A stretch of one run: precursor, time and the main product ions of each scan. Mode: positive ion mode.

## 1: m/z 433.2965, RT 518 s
433.3006 100
98.9821 29
164.9856 27
194.9941 24
180.9817 19
431.3343 17
228.9963 17
197.0122 13
415.3787 12
249.0756 11
115.9600 11
179.0000 11
213.0061 11
134.9063 10
255.1904 9
282.1007 9
414.8506 9
219.0488 9
182.9619 8
181.9766 8
251.0463 8
297.0969 8

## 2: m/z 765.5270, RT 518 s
765.5213 100
763.5446 35
329.2289 22
761.5358 17
762.5000 15
764.0219 13
762.6702 11
523.3224 11
197.0782 10
653.4111 10
654.4055 10
763.6006 10
472.7769 10
373.2119 10
279.0611 9
400.3090 9
763.6780 9
189.1621 9
389.0757 9
441.3214 9
653.5586 9
177.1124 9

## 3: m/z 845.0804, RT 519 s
845.0818 100
843.5684 14
842.6193 7
841.6146 6
841.5616 6
842.5810 6
841.4482 5
233.1708 5
117.0897 5
843.1372 4
842.1094 4
842.5361 4
778.5179 4
796.5443 3
101.0973 3
634.9241 3
737.5118 3
553.8788 3
224.1707 3
730.9905 3
566.4283 3
244.2324 3

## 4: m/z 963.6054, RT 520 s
963.6095 100
961.6574 32
108.0856 15
959.7277 12
844.5465 12
959.6288 10
685.4020 10
877.6018 9
686.9705 9
792.4807 8
886.5612 8
185.1314 7
143.0744 7
243.0514 7
542.1843 7
897.5815 7
960.6622 7
313.1565 6
337.2741 6
485.2631 6
919.3156 6
175.1056 5

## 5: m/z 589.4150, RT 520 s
365.1684 100
587.4704 95
285.2019 86
558.0152 81
586.0454 57
309.2658 49
366.1775 43
335.2744 40
117.0904 37
556.0447 33
477.2937 31
586.4709 31
508.3165 30
586.5663 30
131.9574 29
587.3435 29
133.0892 29
477.2004 29
219.1535 28
423.3286 28
108.0848 27
125.0523 27

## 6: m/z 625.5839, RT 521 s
622.0289 100
623.0330 27
540.0059 11
477.9903 5
624.0305 5
558.0152 5
393.9684 4
245.9370 4
331.9543 4
287.9472 3
455.9881 3
247.9335 3
269.9355 3
413.9795 3
475.9948 2
290.9266 2
227.9250 2
212.9160 2

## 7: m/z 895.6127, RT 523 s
895.6144 100
893.6483 46
184.0725 27
892.6235 27
175.1330 14
81.0715 13
117.0892 10
540.8824 10
892.1531 10
717.0857 10
244.1745 9
346.2146 9
520.2374 9
100.0468 9
193.1508 9
315.2939 9
364.2880 9
580.4880 9
642.3232 9
893.4439 9
417.2119 8
579.3777 8

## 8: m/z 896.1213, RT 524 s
896.1172 100
893.6447 13
573.3090 11
853.5723 10
248.1664 10
891.6437 10
636.5204 9
175.1369 9
727.3392 9
289.1700 9
447.2807 9
477.2922 9
597.1449 9
737.4662 9
306.1727 8
894.3341 8
326.2930 8
379.1821 8
509.0590 8
894.1354 8
158.0114 8
221.1116 8

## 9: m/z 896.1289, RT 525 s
896.1156 100
893.6500 10
234.1787 7
233.1716 7
101.0698 6
416.2974 6
291.7202 6
760.7791 6
331.2044 6
175.1290 5
768.2820 5
823.3743 5
99.0785 5
226.1664 5
324.2279 5
337.2010 5
264.1834 5
519.4014 5
727.8545 5
757.9974 5
892.5299 5
502.5350 4

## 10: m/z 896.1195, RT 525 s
896.1171 100
893.6304 14
894.6045 12
892.6131 10
117.0897 7
893.1545 6
724.8682 6
645.4201 6
115.0759 6
175.1344 5
83.0486 5
306.2130 5
224.1672 5
662.0996 5
867.2801 5
893.7010 5
176.1324 5
188.1205 5
195.8279 5
396.3459 5
339.1153 5
466.8214 5

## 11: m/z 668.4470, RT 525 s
668.4493 100
666.4371 24
665.5193 15
665.4771 15
294.2056 13
228.8181 12
664.9399 11
381.1918 11
121.0995 10
652.5924 10
99.1199 10
424.2485 10
473.3251 10
219.1365 10
663.3940 10
257.2495 9
410.2898 9
471.3217 9
538.7950 9
117.0913 9
334.1714 9
363.0780 9

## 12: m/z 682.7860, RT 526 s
682.7889 100
679.5116 31
317.8805 18
111.1302 17
679.2191 17
209.1313 17
85.0988 15
120.0542 15
185.1370 15
296.2498 15
463.8571 15
560.2416 15
187.1077 14
643.5529 14
239.1586 14
323.1962 14
645.4777 14
121.0117 13
147.1208 13
443.3375 13
137.0517 13
166.1243 13

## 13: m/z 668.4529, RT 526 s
668.4503 100
233.1766 28
665.5165 18
157.0876 17
195.8026 16
99.0802 15
664.9408 15
433.3121 14
149.0642 12
193.1324 12
369.2466 12
665.4513 12
343.1182 12
201.1394 12
417.2124 11
665.9343 11
137.1032 10
117.0970 10
299.1580 10
665.3176 10
175.1346 9
666.7952 9

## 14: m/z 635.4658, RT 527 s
635.4702 100
633.4440 75
617.4568 30
285.2037 22
618.4577 17
521.3351 17
211.0915 17
632.4550 16
175.1317 14
619.4741 14
633.5044 11
173.1357 11
117.0975 10
177.1244 10
473.5600 10
523.3391 10
328.2652 10
452.2946 9
475.3602 9
613.9293 9
397.2857 9
467.8246 9

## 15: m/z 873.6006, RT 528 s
873.6018 100
871.6390 14
871.1239 10
775.4113 6
869.5583 5
195.1463 4
213.1089 4
197.1424 4
255.1654 4
795.5477 4
869.6345 4
226.1739 4
123.0424 4
166.1300 4
871.9854 4
184.0709 3
331.2061 3
216.1500 3
233.1784 3
487.3245 3
519.3076 3
704.1516 3

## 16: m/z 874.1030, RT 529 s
874.1018 100
871.6324 10
872.5798 10
871.1254 7
371.2653 5
379.0494 5
679.4512 5
244.1663 5
253.0741 5
872.1226 5
539.7521 4
405.3201 4
719.4819 4
791.5307 4
870.1149 4
303.1299 4
866.1940 4
480.4033 4
852.1108 4
854.4973 4
759.3740 4
840.9720 4

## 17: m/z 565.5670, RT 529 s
565.5724 100
282.2790 98
310.3092 63
562.5656 46
283.2776 36
281.2946 34
327.3353 25
563.5635 24
299.3116 22
311.3065 22
309.3290 17
108.0877 14
563.4223 13
562.4076 10
193.0817 10
283.1669 9
545.4302 8
209.1986 8
284.8178 8
563.3546 8
255.2341 7
545.5201 7

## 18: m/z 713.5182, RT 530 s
713.5192 100
711.5358 8
711.4904 7
137.1078 5
710.5637 5
233.1754 4
377.4594 4
676.4251 3
680.8043 3
369.1235 3
245.1794 2
438.3455 2
710.5007 2
89.0577 2
700.5431 2
161.1371 2
197.0834 2
316.2094 2
113.1368 2
291.2108 2
443.2664 2
415.4059 2

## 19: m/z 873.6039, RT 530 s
873.6034 100
871.6290 6
389.2598 5
870.6412 5
871.1566 5
87.0435 4
255.1515 4
244.1698 4
309.2014 3
408.3235 3
871.6792 3
360.7552 3
467.7993 3
505.3469 3
856.2621 3
869.5496 3
554.3610 3
217.1673 3
108.0842 3
869.6252 3
297.1290 3
345.7252 3

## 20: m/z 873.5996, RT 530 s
873.5975 100
871.6171 9
871.1400 8
869.6403 6
389.2440 6
737.4985 3
854.5956 3
795.5718 3
506.3304 3
585.4167 3
175.1254 2
316.2334 2
871.5573 2
215.1472 2
445.2748 2
619.3826 2
333.1774 2
344.2212 2
188.0637 2
159.1325 2
325.1847 2
98.9862 2

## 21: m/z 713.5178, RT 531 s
713.5145 100
81.0321 9
711.4948 9
137.1094 7
233.1793 7
228.2099 6
127.1541 6
544.3958 6
166.1273 5
584.5911 5
654.1021 5
253.0360 5
256.1840 5
282.2780 5
710.5632 5
639.8478 5
255.1555 5
487.3262 5
710.6128 5
172.0637 5
711.4055 5
368.3173 4

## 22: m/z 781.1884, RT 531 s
781.1891 100
779.5690 41
777.5571 30
234.8346 18
299.0624 17
357.0674 16
448.1175 16
778.5692 16
430.0883 14
254.0521 13
267.0034 13
373.1083 12
447.1108 12
251.1767 11
335.0736 11
714.4861 11
776.7820 11
95.0869 11
772.8364 11
371.1025 11
691.2300 11
776.9024 11

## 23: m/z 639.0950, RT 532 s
639.0953 100
637.4995 20
108.0842 19
554.3622 19
87.0434 16
636.4325 14
209.1339 12
251.1861 12
95.0434 12
335.2314 11
137.1095 11
317.7161 11
368.3275 11
637.3201 11
344.8933 10
85.0948 10
313.2053 10
291.2194 10
315.8651 10
635.4908 10
225.0930 9
100.0782 9

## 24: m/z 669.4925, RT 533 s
669.4947 100
667.5189 16
666.5281 10
632.7632 8
87.0411 7
163.1597 7
279.2184 7
133.0856 6
166.1256 6
109.0975 6
175.1372 6
449.2985 6
667.3294 6
255.1906 6
470.3409 6
125.0963 6
407.2544 6
436.9677 6
565.5862 5
183.0746 5
415.1123 5
654.6180 5

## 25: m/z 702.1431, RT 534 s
699.5276 100
699.4874 82
175.1323 74
417.2299 65
302.2042 55
700.5607 49
197.1152 45
117.0932 44
698.5573 42
702.1458 41
165.0748 40
698.9905 40
159.0706 38
166.1338 38
321.2115 38
698.5139 38
700.5065 38
108.0901 33
574.2205 33
115.0741 32
151.0870 32
419.2401 32

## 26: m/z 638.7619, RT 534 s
638.7595 100
266.8561 14
636.4988 14
190.0940 13
635.4836 13
237.1126 12
628.2098 12
637.1619 12
452.7834 12
254.1780 10
601.2683 10
98.9817 10
311.2582 10
496.3399 10
554.3448 10
564.3792 10
604.2986 10
624.0999 10
512.2148 9
597.3986 9
317.2067 9
604.9315 9

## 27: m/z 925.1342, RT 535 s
925.1392 100
922.0275 81
923.0178 37
921.5750 23
922.6717 17
673.6599 16
923.6333 16
923.1477 16
677.9755 16
253.1983 16
872.8991 12
117.0892 11
923.5695 11
419.2737 10
487.3192 10
269.1395 10
429.3023 10
805.8215 10
809.5245 10
920.6325 10
273.1565 9
694.5189 9

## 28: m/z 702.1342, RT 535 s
702.1369 100
698.9780 70
417.2108 55
699.5148 55
698.5590 54
175.1297 52
698.4810 52
369.3375 51
699.9806 51
700.5219 48
115.0725 41
185.1054 41
224.1727 41
282.8572 40
449.2584 40
117.0813 39
519.2702 39
303.6974 38
363.9214 38
689.3688 38
411.2458 37
494.2589 34

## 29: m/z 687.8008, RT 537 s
687.7972 100
685.5254 63
117.0926 56
108.0858 54
175.1327 47
684.9675 40
177.1238 33
686.1554 29
272.1939 27
685.4370 26
504.3352 24
115.0728 24
684.5031 22
401.2582 21
460.2910 20
658.9800 19
563.3776 18
619.4152 18
657.0173 18
227.8108 17
403.2681 17
464.3431 17

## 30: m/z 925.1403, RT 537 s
925.1417 100
922.0118 82
923.0120 22
789.9630 17
370.9484 10
614.3648 10
819.6086 10
588.5532 10
688.4824 10
922.1693 9
467.2506 9
923.1183 9
319.9431 8
690.4962 8
177.1131 8
411.9441 8
629.0936 8
739.0420 8
675.9713 7
609.3010 7
149.1315 7
175.1356 7

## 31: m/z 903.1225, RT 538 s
903.1270 100
267.1692 9
117.0886 8
899.5703 6
233.1765 6
899.6290 6
157.1234 6
291.7143 5
900.2081 5
900.6536 5
899.7293 5
419.2394 5
877.0333 5
360.2380 5
529.3204 5
545.3506 5
458.3304 4
901.0045 4
226.1681 4
331.2151 4
844.2241 4
901.1368 4

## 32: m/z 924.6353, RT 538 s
924.6339 100
922.0084 68
923.0202 18
559.3733 14
921.6423 10
273.1890 8
795.5491 8
922.6743 8
919.7246 7
922.1728 7
761.0488 7
920.6403 7
922.2671 7
392.7401 6
148.1210 6
251.1438 6
318.6820 6
466.2120 6
532.8324 6
589.2897 6
124.0841 6
179.1095 6

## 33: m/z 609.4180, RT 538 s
609.4186 100
589.5416 29
606.5936 19
291.2206 14
588.5262 14
607.5858 13
607.4407 11
81.0681 10
377.8015 10
273.1638 9
389.2467 9
280.2632 8
607.4965 8
119.0807 8
297.6911 8
561.8413 8
405.3660 8
607.1689 8
137.1087 7
188.0990 7
325.2063 7
427.2860 7

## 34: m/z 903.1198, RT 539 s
903.1234 100
901.6135 30
117.0904 12
900.6396 9
233.1729 9
184.0758 7
157.1194 7
101.0959 7
899.6857 6
689.5206 6
279.1958 6
252.1952 5
115.0684 5
816.5497 5
895.7946 5
331.2272 5
483.2253 5
99.0904 5
168.1292 5
463.0568 5
815.5451 5
199.1307 5

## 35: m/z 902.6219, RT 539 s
902.6254 100
899.6320 5
505.3338 5
511.0282 4
215.1622 4
679.4549 4
900.6826 4
193.1752 4
298.7078 4
441.9374 4
900.1299 4
876.4050 4
313.2302 3
677.4199 3
117.0892 3
241.2117 3
486.3388 3
699.9787 3
385.1938 3
531.4349 3
684.4346 3
465.3400 3

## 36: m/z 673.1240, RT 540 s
673.1165 100
671.5171 13
670.5206 12
117.0913 10
603.8376 9
215.1665 9
669.5355 8
568.2815 8
563.3673 8
671.4206 8
173.0788 7
449.8042 7
305.1337 7
669.4918 7
149.1306 7
167.1060 6
262.1995 6
331.7176 6
118.0859 6
396.3359 6
473.1993 6
565.3405 6

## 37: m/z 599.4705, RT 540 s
411.3625 100
412.3652 68
117.0910 11
157.0992 11
596.4091 10
317.1776 10
95.0831 8
156.1119 8
438.2847 8
164.0747 7
173.0975 7
389.2604 7
597.3123 7
228.8112 7
411.2351 6
525.3604 6
561.5013 6
541.3926 6
317.2061 6
283.1741 6
596.9032 6
137.1050 6

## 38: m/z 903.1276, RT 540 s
903.1247 100
901.6105 23
900.6313 16
900.1615 7
152.1042 5
368.7967 5
505.3345 4
115.0715 4
817.1105 4
899.4441 4
175.1248 4
375.9338 4
650.4648 4
898.9396 4
203.0744 4
890.4999 4
233.1695 4
313.2557 4
264.8532 4
184.0792 3
843.4214 3
253.1165 3

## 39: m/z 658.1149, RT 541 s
658.1122 100
403.2456 35
401.2373 32
655.5208 26
233.1712 26
175.1369 24
117.0878 23
83.0831 19
431.2828 17
99.0830 16
402.2370 16
166.1227 14
325.2152 14
302.2007 13
186.1271 13
539.8660 12
143.1000 12
259.8587 12
191.1290 11
87.0420 10
198.1259 10
401.1989 10

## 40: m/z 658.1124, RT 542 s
658.1042 100
253.8518 23
117.0905 21
655.3506 18
401.2263 16
655.5089 16
233.1783 15
655.4548 13
195.1519 13
402.2794 13
495.2643 12
273.1894 12
411.3717 12
237.1212 12
491.3278 11
195.8023 11
261.1316 11
311.1929 11
206.1383 11
247.2068 11
372.2255 11
87.0410 10

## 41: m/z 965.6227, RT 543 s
965.6227 100
961.6752 11
962.6967 10
405.1379 9
686.3995 9
683.3641 9
881.8501 7
796.5417 7
825.5665 7
963.7062 6
523.3304 6
684.3582 6
961.7222 6
686.3640 5
685.3696 5
882.5553 5
458.1454 5
235.1627 5
781.5773 5
792.2324 5
961.6330 5
369.1602 5

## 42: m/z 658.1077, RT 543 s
658.1104 100
654.9689 23
175.1270 22
654.5178 18
337.3075 17
262.8428 16
525.8572 14
364.2501 14
126.0515 13
240.8343 12
339.1233 12
227.0322 12
383.2281 12
101.0542 12
221.0127 12
247.1573 12
294.2129 12
560.3266 12
353.0614 11
428.3055 11
185.1174 11
257.1381 11

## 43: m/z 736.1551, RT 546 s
736.1631 100
734.4928 29
681.8316 27
733.5637 23
380.2459 22
734.3863 21
221.1363 20
250.1679 18
701.0811 18
707.2786 18
733.5279 18
108.0853 17
695.4553 17
283.1507 17
497.3388 17
293.1926 16
505.3084 16
264.1819 16
409.7673 16
403.7582 15
690.2438 15
227.2050 14

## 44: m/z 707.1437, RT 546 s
707.1460 100
99.0798 30
117.0920 28
704.5086 21
705.5082 19
215.1604 14
337.2433 14
219.1576 12
321.7303 12
151.1392 11
186.1281 11
621.4099 10
137.1272 10
421.9575 10
291.2138 10
697.6035 10
105.0275 9
281.1362 9
593.3874 9
120.0944 8
153.0632 8
246.1850 8

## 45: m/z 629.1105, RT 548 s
117.0885 100
627.4660 71
313.1929 62
157.1210 56
175.1366 56
196.1385 49
418.7970 49
550.3630 44
166.1216 43
305.8679 43
195.8042 42
233.1756 42
263.1982 42
310.3138 40
382.2532 40
186.1195 39
302.2130 39
331.2050 39
83.0844 38
625.9522 38
251.1306 36
282.2836 36

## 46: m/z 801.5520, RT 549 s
801.5479 100
799.8697 22
635.4811 14
521.3054 12
799.5230 12
798.2126 10
359.2473 9
528.9933 9
429.2835 8
799.5809 8
153.0847 8
798.6133 7
108.0832 7
720.3546 7
425.3336 7
798.4696 7
364.2886 7
684.4749 6
204.1476 6
708.8673 6
722.1677 6
195.1021 6

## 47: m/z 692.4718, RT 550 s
692.4658 100
689.4969 23
273.1889 18
87.0411 16
380.7263 14
358.1493 12
644.1042 12
243.1587 12
395.1988 12
395.7472 12
213.1675 12
186.1250 11
690.4592 11
447.2988 11
125.0609 10
438.8099 10
579.3735 10
621.4133 10
688.8304 10
307.7029 10
468.2806 10
504.3105 10

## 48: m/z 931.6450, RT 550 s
931.6456 100
101.0523 11
306.2495 11
927.6545 10
885.5737 9
928.6466 8
299.0981 7
926.0361 6
464.8430 6
165.0096 6
383.2886 6
462.3174 6
530.8425 6
837.8205 6
283.2288 6
317.1743 6
789.8798 6
629.0937 5
873.5409 5
186.1284 5
266.0605 5
378.7607 5

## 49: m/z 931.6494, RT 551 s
931.6439 100
262.2064 10
117.0914 9
99.0772 8
929.6616 7
801.5417 7
928.9727 7
763.5157 7
447.2988 6
355.1439 6
850.4978 6
254.8201 5
445.3250 5
283.3027 5
600.4120 5
187.1310 5
661.2863 5
874.1351 5
902.6066 5
313.0063 4
929.2198 4
928.6550 4

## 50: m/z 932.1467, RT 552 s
932.1454 100
233.1779 12
929.6724 9
928.6252 5
75.0599 4
176.1472 4
230.0369 3
700.4850 3
266.1571 3
764.0193 3
928.1639 3
247.0622 3
929.0186 3
714.6123 3
719.5381 3
751.4810 3
763.4403 3
817.8669 3
113.0614 3
350.1754 3
647.3751 3
822.5471 3

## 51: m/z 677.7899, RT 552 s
677.7913 100
133.0884 20
123.0431 19
195.1481 19
215.1477 19
372.2413 19
576.3915 18
117.0899 17
675.8012 17
672.5716 16
675.5004 16
449.3267 16
155.0690 15
186.1276 15
81.0304 15
89.0572 15
101.0585 15
137.1064 15
166.1249 14
243.1523 14
518.3294 14
535.3614 14

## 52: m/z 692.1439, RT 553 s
692.1390 100
689.4938 25
690.4700 23
117.0911 22
447.2761 22
349.2668 19
101.0860 18
689.9626 18
123.0874 18
512.0193 17
662.4446 17
689.4630 17
690.3414 17
137.1084 16
396.9303 16
446.7886 16
217.0890 16
324.7094 16
613.8984 16
678.5208 16
244.1644 15
262.1855 15

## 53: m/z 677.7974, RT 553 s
677.7892 100
674.4799 13
675.6330 11
331.2236 11
676.1392 10
108.0876 9
233.1749 9
675.4670 8
675.5153 8
324.7368 7
311.3038 7
117.0861 7
368.3273 7
215.1458 6
311.7274 6
166.1277 6
196.7988 6
340.8766 5
394.3543 5
460.7885 5
339.0544 5
137.1042 5

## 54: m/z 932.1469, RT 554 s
932.1443 100
115.0742 13
929.1744 10
341.2894 7
271.0522 6
157.1056 6
929.6605 6
272.1831 5
913.2628 5
766.5991 5
767.4122 5
284.8183 5
329.2244 5
497.0310 5
604.1434 5
784.8429 5
174.0817 4
233.1715 4
447.2728 4
764.0017 4
930.2889 4
192.9016 4

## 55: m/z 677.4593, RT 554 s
677.4597 100
117.0928 14
675.6046 13
108.0942 12
675.4672 12
186.1189 10
216.1321 10
674.9407 9
302.2217 8
305.8792 8
231.1128 8
674.6089 8
341.1513 8
405.2581 8
237.1537 7
365.2097 7
502.3541 7
283.1141 7
378.2876 7
309.2347 7
328.7085 7
675.0180 7

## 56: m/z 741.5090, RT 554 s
741.5073 100
233.1714 24
739.5363 21
251.1804 20
193.1171 18
511.0034 18
117.0917 18
321.1737 18
737.5282 18
393.2029 17
101.0923 16
125.0943 16
374.3009 16
677.4623 16
203.0498 15
395.9453 15
115.0741 15
175.1361 15
262.1069 15
339.3355 15
356.2982 15
467.3070 15

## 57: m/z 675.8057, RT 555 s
282.2802 100
673.4637 100
409.2774 93
175.1320 77
249.2466 72
671.8748 68
672.5817 67
299.1529 65
673.6421 65
620.5331 60
141.0658 58
673.9918 58
195.1518 55
505.3386 55
396.7612 52
87.0400 50
279.1973 48
230.1587 47
293.2328 45
296.9516 45
325.2175 45
392.3499 45

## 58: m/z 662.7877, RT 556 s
662.7802 100
233.1769 71
659.5035 44
660.9651 41
419.2658 32
215.1561 29
495.2589 27
193.0835 25
654.7850 23
117.0839 23
563.3870 23
261.1292 21
575.3707 21
173.1136 21
230.1474 21
551.3296 21
108.0856 19
195.8012 19
661.2841 19
501.3524 19
99.0744 18
220.1384 18

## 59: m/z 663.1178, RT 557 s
663.1148 100
661.4638 30
108.0866 29
117.0902 23
166.1243 14
233.1756 11
660.4459 11
89.0629 10
659.4573 10
175.1264 9
235.1619 9
660.5253 9
217.1023 9
581.3947 8
380.2561 8
661.1373 8
344.2288 8
327.0791 7
234.1850 7
429.3061 7
177.1159 6
653.6397 6

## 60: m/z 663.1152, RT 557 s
663.1164 100
108.0837 25
157.1214 14
660.9580 12
660.5120 10
267.1761 9
489.3211 9
497.3281 9
301.2050 8
460.2990 8
602.8398 8
209.0933 8
291.1584 8
396.0640 7
443.0894 7
661.4885 7
159.1205 7
659.5592 7
431.2047 7
661.5989 7
115.0763 7
262.8388 7

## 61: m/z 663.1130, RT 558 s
663.1165 100
389.2573 17
661.4519 17
660.4772 16
224.1777 14
437.2914 12
661.5427 12
87.0418 12
320.8793 11
661.3964 11
123.0820 10
240.1737 10
533.7155 10
215.1492 10
190.9018 9
267.1779 9
411.2461 9
422.3962 9
108.0834 9
80.9466 8
443.7878 8
500.3570 8

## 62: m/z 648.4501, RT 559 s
645.4304 100
137.1049 88
108.0849 87
195.1514 80
645.5306 74
175.1331 73
235.1609 66
215.1464 64
496.8626 56
644.6880 56
101.0957 53
233.1730 53
87.0453 52
186.1252 49
171.0128 48
646.4585 46
157.1049 44
645.3002 43
447.2940 42
491.7614 42
641.4316 42
380.7459 41

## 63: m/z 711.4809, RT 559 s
711.4727 100
87.0454 39
709.5032 35
283.2631 28
579.4023 25
81.0297 22
137.1078 22
108.0822 21
369.9188 21
709.7396 21
139.0790 20
342.2108 19
251.1593 19
533.4189 19
117.0755 17
166.1233 17
305.1772 17
625.2595 17
387.2385 17
415.1987 17
515.0456 17
707.8255 17
